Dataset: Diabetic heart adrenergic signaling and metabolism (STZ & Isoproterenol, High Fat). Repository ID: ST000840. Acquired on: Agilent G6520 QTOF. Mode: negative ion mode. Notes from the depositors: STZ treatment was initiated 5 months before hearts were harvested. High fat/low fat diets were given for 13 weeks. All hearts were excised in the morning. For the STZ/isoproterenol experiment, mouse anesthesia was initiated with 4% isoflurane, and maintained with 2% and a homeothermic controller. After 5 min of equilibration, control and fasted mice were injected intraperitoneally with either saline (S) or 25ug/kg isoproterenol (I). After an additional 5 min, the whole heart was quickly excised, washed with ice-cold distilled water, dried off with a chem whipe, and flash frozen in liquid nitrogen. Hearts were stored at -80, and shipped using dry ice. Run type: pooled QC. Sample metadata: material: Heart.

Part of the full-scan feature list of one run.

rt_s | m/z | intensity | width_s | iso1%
818 | 248.963 | 1.0e3 | 27 | -
819 | 433.278 | 1.2e3 | 68 | -
821 | 603.939 | 1.0e3 | 53 | -
821 | 180.942 | 9.9e2 | 26 | -
822 | 336.800 | 8.9e2 | 15 | -
823 | 959.943 | 1.3e3 | 424 | -
824 | 333.045 | 1.9e3 | 11 | -
827 | 871.545 | 9.5e2 | 12 | -
828 | 154.907 | 4.5e3 | 11 | -
832 | 291.912 | 3.2e3 | 8 | -
832 | 307.887 | 2.5e3 | 8 | -
832 | 301.867 | 1.1e3 | 9 | -
832 | 347.878 | 1.0e3 | 6 | -
832 | 283.897 | 9.9e2 | 6 | -
833 | 243.908 | 4.4e3 | 7 | -
833 | 307.884 | 2.7e3 | 6 | -
833 | 245.905 | 2.2e3 | 12 | -
833 | 205.953 | 1.3e3 | 7 | -
833 | 275.935 | 1.0e3 | 10 | -
834 | 225.943 | 4.6e3 | 9 | -
834 | 227.935 | 3.8e3 | 9 | -
834 | 209.968 | 2.6e3 | 10 | -
834 | 189.979 | 2.3e3 | 9 | -
834 | 251.977 | 1.9e3 | 9 | -
834 | 229.930 | 1.4e3 | 9 | -
834 | 211.962 | 1.3e3 | 9 | -
834 | 436.879 | 1.1e3 | 6 | -
834 | 275.938 | 9.6e2 | 8 | -
834 | 136.883 | 9.5e2 | 7 | -
835 | 346.974 | 3.4e3 | 7 | -
835 | 267.949 | 2.3e3 | 8 | -
835 | 380.924 | 1.5e3 | 9 | -
835 | 533.934 | 1.3e3 | 8 | -
835 | 517.964 | 1.1e3 | 7 | -
835 | 191.978 | 9.7e2 | 5 | -
835 | 965.592 | 8.8e2 | 11 | 65
836 | 71.009 | 4.8e3 | 10 | -
836 | 495.980 | 2.1e3 | 5 | -
836 | 511.956 | 1.9e3 | 4 | -
836 | 342.964 | 1.5e3 | 6 | -
837 | 474.000 | 1.9e3 | 8 | -
837 | 458.026 | 1.3e3 | 7 | -
837 | 309.018 | 1.2e3 | 5 | -
838 | 134.887 | 2.4e3 | 22 | -
838 | 525.970 | 2.3e3 | 6 | 20
838 | 547.951 | 1.9e3 | 6 | -
838 | 323.033 | 1.9e3 | 8 | -
838 | 509.997 | 1.9e3 | 7 | -
838 | 488.014 | 1.3e3 | 8 | -
838 | 531.976 | 1.1e3 | 9 | -
838 | 569.930 | 8.5e2 | 6 | -
839 | 360.987 | 3.7e3 | 6 | -
840 | 356.979 | 1.9e3 | 9 | -
841 | 539.987 | 2.5e3 | 8 | 22
841 | 561.969 | 2.0e3 | 6 | -
841 | 524.010 | 1.9e3 | 7 | 21
841 | 545.993 | 1.4e3 | 8 | -
842 | 147.148 | 9.1e2 | 13 | -
843 | 337.049 | 3.6e3 | 9 | 13
843 | 581.980 | 8.6e2 | 7 | -
844 | 575.980 | 4.0e3 | 8 | 18
844 | 613.932 | 2.4e3 | 8 | 17
844 | 259.920 | 2.3e3 | 16 | -
844 | 591.955 | 2.3e3 | 8 | 22
844 | 205.989 | 1.5e3 | 7 | -
844 | 480.882 | 1.2e3 | 13 | -
844 | 629.907 | 1.2e3 | 10 | -
844 | 615.919 | 1.1e3 | 7 | -
844 | 979.607 | 1.1e3 | 12 | 90
844 | 538.024 | 9.8e2 | 9 | -
845 | 219.967 | 3.8e3 | 13 | -
845 | 560.007 | 2.4e3 | 8 | -
845 | 265.992 | 2.1e3 | 13 | -
845 | 553.997 | 1.9e3 | 9 | -
845 | 448.935 | 1.2e3 | 11 | -
845 | 466.905 | 1.0e3 | 10 | -
846 | 203.994 | 4.6e3 | 13 | -
846 | 241.950 | 4.1e3 | 16 | -
846 | 223.983 | 3.7e3 | 14 | -
846 | 597.963 | 1.8e3 | 9 | -
846 | 221.965 | 1.5e3 | 13 | -
846 | 359.030 | 9.9e2 | 11 | -
846 | 671.891 | 9.4e2 | 8 | -
847 | 239.957 | 4.6e3 | 15 | -
847 | 281.965 | 2.0e3 | 16 | -
847 | 464.908 | 1.8e3 | 12 | -
847 | 297.912 | 8.9e2 | 17 | -
848 | 205.992 | 1.2e3 | 10 | -
848 | 377.864 | 8.6e2 | 11 | -
848 | 136.884 | 8.5e2 | 17 | -
849 | 321.901 | 2.8e3 | 12 | -
849 | 437.057 | 1.8e3 | 45 | -
849 | 289.953 | 1.4e3 | 12 | -
849 | 315.885 | 1.0e3 | 12 | -
849 | 379.865 | 8.6e2 | 9 | -
850 | 305.927 | 3.4e3 | 16 | -
850 | 361.891 | 9.9e2 | 13 | -
853 | 442.118 | 9.2e2 | 18 | -
854 | 156.905 | 1.3e3 | 63 | -
854 | 461.260 | 8.5e2 | 9 | -
855 | 292.814 | 1.1e3 | 28 | -
855 | 418.051 | 1.1e3 | 33 | -
855 | 938.969 | 8.5e2 | 78 | -
856 | 110.892 | 1.7e3 | 43 | -
856 | 238.848 | 1.6e3 | 49 | -
856 | 278.835 | 1.4e3 | 60 | -
856 | 260.869 | 1.2e3 | 21 | -
857 | 294.808 | 1.7e3 | 44 | -
857 | 72.965 | 1.2e3 | 31 | -
857 | 212.864 | 8.6e2 | 33 | -
858 | 160.053 | 1.7e3 | 9 | -
858 | 222.876 | 1.3e3 | 10 | -
859 | 154.907 | 4.0e3 | 39 | -
859 | 441.115 | 2.3e3 | 119 | -
859 | 116.956 | 1.5e3 | 99 | -
859 | 870.549 | 1.1e3 | 41 | -
860 | 419.047 | 4.6e3 | 35 | 17
860 | 204.902 | 3.0e3 | 88 | -
860 | 60.989 | 1.6e3 | 58 | -
860 | 443.114 | 1.0e3 | 107 | -
860 | 248.961 | 8.8e2 | 76 | -
863 | 525.040 | 2.6e3 | 9 | 17
863 | 523.058 | 1.7e3 | 12 | -
863 | 461.256 | 1.1e3 | 11 | -
863 | 663.083 | 1.1e3 | 11 | -
863 | 345.072 | 9.7e2 | 11 | -
863 | 509.063 | 9.7e2 | 10 | -
863 | 292.817 | 8.9e2 | 16 | -
864 | 487.081 | 3.6e3 | 10 | 18
864 | 154.932 | 2.9e3 | 13 | -
864 | 651.916 | 8.9e2 | 11 | -
864 | 310.784 | 8.8e2 | 22 | -
865 | 562.015 | 3.3e3 | 9 | 29
865 | 489.257 | 1.3e3 | 30 | -
865 | 720.033 | 1.0e3 | 12 | -
866 | 662.078 | 3.7e3 | 10 | -
866 | 108.895 | 1.8e3 | 50 | -
866 | 736.008 | 1.7e3 | 12 | 29
866 | 247.030 | 1.1e3 | 29 | -
866 | 488.256 | 8.4e2 | 35 | -
867 | 487.262 | 1.9e3 | 22 | -
867 | 722.017 | 1.6e3 | 10 | 26
867 | 894.560 | 1.2e3 | 35 | -
867 | 180.943 | 9.5e2 | 26 | -
868 | 501.246 | 9.2e2 | 33 | -
868 | 444.221 | 9.1e2 | 21 | -
869 | 515.267 | 9.8e2 | 6 | -
870 | 276.841 | 1.9e3 | 44 | -
872 | 358.783 | 1.1e3 | 41 | -
873 | 132.930 | 1.6e3 | 72 | -
873 | 342.809 | 1.0e3 | 24 | -
873 | 253.038 | 9.7e2 | 5 | -
874 | 176.035 | 9.3e2 | 12 | -
875 | 868.548 | 9.5e2 | 14 | -
875 | 196.910 | 8.8e2 | 36 | -
877 | 232.913 | 1.0e3 | 13 | -
877 | 292.812 | 9.1e2 | 18 | -
881 | 138.933 | 4.6e3 | 128 | -
889 | 938.968 | 8.8e2 | 109 | -
892 | 461.258 | 9.4e2 | 28 | -
895 | 383.039 | 8.8e2 | 12 | -
896 | 245.074 | 4.1e3 | 11 | 16
902 | 345.077 | 1.1e3 | 9 | -
902 | 261.001 | 1.0e3 | 7 | -
903 | 154.929 | 3.3e3 | 5 | -
903 | 276.976 | 1.8e3 | 11 | -
903 | 261.005 | 1.2e3 | 8 | -
905 | 283.253 | 1.2e3 | 16 | -
907 | 198.945 | 9.2e2 | 13 | -
908 | 122.960 | 1.4e3 | 80 | -
910 | 937.974 | 1.9e3 | 560 | -
917 | 447.258 | 8.7e2 | 38 | -
918 | 272.044 | 2.0e3 | 9 | -
919 | 271.090 | 8.6e2 | 13 | -
920 | 345.075 | 1.3e3 | 5 | -
920 | 311.083 | 8.7e2 | 10 | -
921 | 289.102 | 4.3e3 | 10 | -
921 | 327.052 | 1.1e3 | 6 | -
922 | 482.990 | 2.6e3 | 13 | 17
922 | 258.910 | 1.5e3 | 8 | -
923 | 467.016 | 1.8e3 | 11 | -
923 | 447.251 | 8.3e2 | 18 | -
924 | 388.113 | 9.9e2 | 29 | -
926 | 387.101 | 3.1e3 | 11 | -
929 | 154.933 | 4.1e3 | 28 | -
929 | 145.052 | 1.1e3 | 64 | -
931 | 529.265 | 9.5e2 | 44 | -
931 | 515.262 | 9.1e2 | 66 | -
931 | 501.244 | 9.0e2 | 16 | -
933 | 345.067 | 1.4e3 | 5 | -
934 | 515.271 | 9.9e2 | 11 | -
935 | 78.954 | 1.9e3 | 21 | -
935 | 444.223 | 9.7e2 | 72 | -
936 | 242.068 | 2.2e3 | 19 | 18
936 | 365.999 | 1.5e3 | 24 | -
937 | 96.963 | 2.7e3 | 19 | -
937 | 122.972 | 2.3e3 | 23 | -
937 | 346.020 | 1.3e3 | 7 | -
937 | 244.047 | 9.8e2 | 19 | -
938 | 381.971 | 1.1e3 | 21 | -
